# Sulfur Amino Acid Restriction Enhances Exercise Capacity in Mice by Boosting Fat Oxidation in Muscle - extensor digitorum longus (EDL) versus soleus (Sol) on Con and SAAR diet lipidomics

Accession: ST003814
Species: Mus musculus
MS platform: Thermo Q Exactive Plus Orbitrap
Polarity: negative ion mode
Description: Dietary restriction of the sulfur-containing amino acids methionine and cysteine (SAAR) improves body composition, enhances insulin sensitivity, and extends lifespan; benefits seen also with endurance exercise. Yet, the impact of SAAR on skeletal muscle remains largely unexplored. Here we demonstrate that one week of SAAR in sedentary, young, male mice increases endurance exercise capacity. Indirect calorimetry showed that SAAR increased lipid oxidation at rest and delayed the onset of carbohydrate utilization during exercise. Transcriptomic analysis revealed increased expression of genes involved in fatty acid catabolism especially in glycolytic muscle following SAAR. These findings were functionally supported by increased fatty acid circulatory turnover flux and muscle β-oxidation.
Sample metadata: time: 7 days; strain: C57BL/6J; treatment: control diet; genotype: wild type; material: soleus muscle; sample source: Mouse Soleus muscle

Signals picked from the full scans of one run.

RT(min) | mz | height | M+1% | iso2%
16.67 | 703.553 | 9.9e6 | 46 | -
16.67 | 717.714 | 1.2e6 | 50 | 14
16.71 | 870.705 | 6.5e6 | 58 | 18
16.71 | 846.660 | 2.9e6 | 53 | 42
16.71 | 566.552 | 9.5e5 | 42 | -
16.78 | 692.621 | 1.8e6 | 47 | 11
16.83 | 683.196 | 1.7e6 | 44 | 69
16.85 | 535.546 | 1.2e6 | 37 | 8
16.90 | 755.668 | 1.9e6 | 50 | 16
16.90 | 705.565 | 1.3e6 | 45 | -
16.92 | 680.621 | 2.0e7 | 47 | 11
16.92 | 656.577 | 1.9e6 | 48 | 36
16.92 | 620.599 | 1.3e6 | 37 | 9
16.95 | 423.421 | 3.6e6 | 33 | 5
16.97 | 683.596 | 3.6e6 | 46 | 17
16.99 | 706.636 | 3.5e7 | 49 | 13
16.99 | 709.611 | 3.9e6 | 48 | 12
16.99 | 682.592 | 3.8e6 | - | -
16.99 | 655.553 | 2.2e6 | 31 | 7
16.99 | 646.614 | 2.1e6 | 45 | 12
17.09 | 681.569 | 1.8e6 | 28 | -
17.09 | 804.449 | 9.6e5 | 45 | 12
17.13 | 917.709 | 1.8e6 | 58 | -
17.23 | 797.382 | 1.6e6 | 38 | 11
17.25 | 694.637 | 1.6e7 | 49 | 12
17.25 | 794.409 | 9.5e6 | 39 | 11
17.25 | 437.436 | 2.4e6 | 31 | 6
17.25 | 745.455 | 1.8e6 | 60 | 22
17.25 | 670.592 | 1.7e6 | 45 | 34
17.25 | 697.611 | 1.6e6 | 49 | -
17.25 | 759.759 | 9.7e5 | 61 | 16
17.25 | 634.614 | 9.7e5 | 45 | -
17.34 | 943.725 | 2.7e6 | 58 | -
17.34 | 930.717 | 1.4e6 | 62 | 23
17.34 | 594.583 | 9.9e5 | 36 | 9
17.37 | 893.709 | 1.0e6 | 62 | -
17.44 | 623.610 | 1.2e6 | 40 | -
17.48 | 969.740 | 2.8e6 | 72 | -
17.51 | 919.724 | 4.2e6 | 63 | -
17.53 | 708.652 | 3.3e7 | 50 | 12
17.53 | 711.626 | 2.8e6 | 49 | 13
17.53 | 684.608 | 2.6e6 | 55 | 36
17.53 | 648.629 | 1.9e6 | 48 | 10
17.60 | 683.583 | 2.2e6 | 31 | 8
17.65 | 945.740 | 7.4e6 | 65 | -
17.65 | 451.452 | 1.9e6 | 33 | 5
17.65 | 921.695 | 1.5e6 | 73 | -
17.72 | 759.626 | 3.9e7 | 51 | 14
17.72 | 743.632 | 2.0e7 | 50 | 13
17.72 | 739.658 | 6.2e6 | 49 | 13
17.78 | 971.756 | 7.5e6 | 64 | -
17.78 | 947.711 | 1.8e6 | 93 | 66
17.81 | 723.663 | 3.2e6 | 44 | 11
17.81 | 722.668 | 2.2e6 | - | -
17.81 | 825.413 | 1.1e6 | 42 | 15
17.83 | 822.440 | 1.3e7 | 42 | 12
17.88 | 921.740 | 3.7e6 | 59 | 20
17.95 | 465.468 | 1.8e6 | 32 | 6
17.97 | 947.756 | 1.0e7 | 63 | 19
17.99 | 923.711 | 1.9e6 | 75 | 50
18.04 | 950.730 | 1.7e6 | 77 | 34
18.06 | 973.772 | 8.4e6 | 66 | 25
18.09 | 949.726 | 1.6e6 | - | -
18.25 | 479.483 | 9.6e5 | 35 | -
18.34 | 850.471 | 9.5e6 | 45 | 13
18.34 | 853.444 | 1.1e6 | 42 | 12
18.51 | 493.499 | 1.3e6 | 37 | 7
18.58 | 665.501 | 1.1e6 | 47 | 14
18.62 | 793.614 | 4.1e6 | - | -
18.64 | 794.621 | 7.2e6 | 50 | 14
18.81 | 878.503 | 7.3e6 | 50 | 14
18.90 | 521.530 | 1.1e6 | 36 | 7
18.95 | 265.148 | 1.2e6 | 13 | -
18.97 | 339.200 | 2.4e6 | - | -
19.04 | 311.169 | 3.5e6 | - | -
19.04 | 297.153 | 1.8e6 | 19 | -
19.09 | 325.184 | 3.3e6 | 20 | -
19.13 | 885.676 | 1.6e6 | 60 | 42
19.16 | 735.582 | 1.4e7 | 48 | 37
19.16 | 720.591 | 1.2e6 | 72 | 38
19.23 | 906.534 | 2.9e6 | 48 | 14
19.25 | 911.691 | 1.9e6 | 65 | 49
19.30 | 861.677 | 4.0e6 | 69 | 29
19.32 | 715.606 | 3.3e6 | 46 | -
19.39 | 887.691 | 3.1e6 | 59 | 44
19.50 | 913.706 | 2.4e6 | 72 | 48
19.50 | 937.751 | 1.1e6 | 67 | -
19.60 | 863.691 | 9.8e5 | 56 | 43
19.69 | 889.706 | 1.7e6 | 63 | 44
19.69 | 913.750 | 1.4e6 | 61 | 16
19.78 | 242.176 | 1.1e6 | - | -
19.81 | 915.722 | 1.9e6 | 67 | 48
19.81 | 939.766 | 1.8e6 | 66 | 22
19.85 | 790.539 | 1.2e6 | 51 | -
19.99 | 915.766 | 1.4e6 | 65 | 18
19.99 | 891.722 | 1.1e6 | 56 | 48
20.04 | 465.307 | 2.8e6 | 31 | -
20.11 | 941.782 | 1.6e6 | 65 | 21
20.16 | 917.737 | 2.2e6 | 66 | 46
20.32 | 893.737 | 1.3e6 | 59 | 43
20.32 | 917.781 | 9.6e5 | 61 | 18
20.41 | 943.797 | 1.1e6 | 61 | 21
20.48 | 919.753 | 2.4e6 | 67 | 50
20.57 | 945.768 | 1.5e6 | 88 | 66
20.81 | 921.769 | 1.5e6 | 72 | 49
20.88 | 948.788 | 9.6e5 | 69 | -
